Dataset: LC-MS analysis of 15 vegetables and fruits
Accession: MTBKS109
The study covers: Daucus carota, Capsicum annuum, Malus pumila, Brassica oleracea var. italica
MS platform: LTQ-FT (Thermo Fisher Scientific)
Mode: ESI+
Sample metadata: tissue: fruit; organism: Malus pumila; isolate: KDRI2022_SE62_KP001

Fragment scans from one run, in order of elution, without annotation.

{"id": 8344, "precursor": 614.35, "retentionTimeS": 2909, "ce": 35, "mz": [596.25, 566.06, 521.22, 509.30, 453.30, 452.26, 439.02, 305.25, 508.60, 324.46, 381.52, 557.76, 570.13, 460.39], "height": [999, 601, 464, 434, 427, 426, 390, 380, 380, 367, 330, 309, 301, 240]}

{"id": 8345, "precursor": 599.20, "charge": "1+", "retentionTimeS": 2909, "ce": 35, "mz": [437.14, 419.23, 275.12, 581.23, 383.24, 563.17, 317.22, 461.23, 527.39, 456.80, 341.09, 446.48, 305.34, 511.28], "height": [999, 378, 310, 243, 148, 117, 106, 88, 83, 74, 69, 58, 53, 47]}

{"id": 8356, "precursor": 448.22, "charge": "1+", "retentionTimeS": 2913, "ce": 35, "mz": [430.32, 385.03, 402.18, 345.12, 373.21, 431.00, 404.44, 233.27, 418.11, 367.16, 310.07, 269.13, 308.22, 278.92], "height": [999, 445, 424, 316, 310, 299, 224, 222, 210, 205, 190, 168, 137, 122]}

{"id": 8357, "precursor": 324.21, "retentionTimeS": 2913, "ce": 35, "mz": [268.14], "height": [999]}

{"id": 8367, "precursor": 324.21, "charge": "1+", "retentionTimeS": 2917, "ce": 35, "mz": [268.14], "height": [999]}

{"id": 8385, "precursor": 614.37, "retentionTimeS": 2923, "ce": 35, "mz": [597.63, 342.41, 565.78, 480.24, 357.23, 554.67, 553.38, 520.80, 567.37, 307.62, 535.00, 470.62, 506.25, 568.52], "height": [999, 863, 825, 724, 660, 635, 585, 483, 454, 440, 415, 410, 345, 315]}

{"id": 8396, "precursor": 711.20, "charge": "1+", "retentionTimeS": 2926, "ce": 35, "mz": [421.06, 301.02, 283.10, 255.09, 559.21, 579.19, 541.27], "height": [999, 798, 189, 79, 55, 52, 46]}

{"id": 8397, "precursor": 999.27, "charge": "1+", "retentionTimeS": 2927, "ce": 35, "mz": [421.03, 829.33, 512.94, 649.44, 709.07, 699.52, 949.55, 571.20, 557.49], "height": [999, 435, 253, 253, 223, 202, 159, 137, 69]}

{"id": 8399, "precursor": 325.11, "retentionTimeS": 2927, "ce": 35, "mz": [268.15, 269.12, 288.83, 307.07], "height": [999, 207, 103, 52]}

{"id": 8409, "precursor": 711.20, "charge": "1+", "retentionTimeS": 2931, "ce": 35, "mz": [421.16, 301.05, 283.02, 291.08, 420.54, 692.98, 255.12, 259.05, 559.11, 591.11], "height": [999, 934, 240, 69, 62, 52, 51, 43, 40, 40]}

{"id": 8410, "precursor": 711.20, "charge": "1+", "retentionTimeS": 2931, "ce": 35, "mz": [421.04, 301.02, 422.10, 302.11, 283.06, 284.06, 291.07, 592.10], "height": [999, 846, 350, 223, 119, 65, 61, 46]}

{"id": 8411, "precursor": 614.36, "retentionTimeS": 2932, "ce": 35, "mz": [510.39, 595.91, 530.25, 586.32, 457.37, 578.31, 266.15, 288.32, 297.14, 431.76, 448.24, 403.35, 333.10, 265.17], "height": [999, 962, 829, 787, 746, 638, 633, 588, 559, 529, 467, 330, 311, 311]}
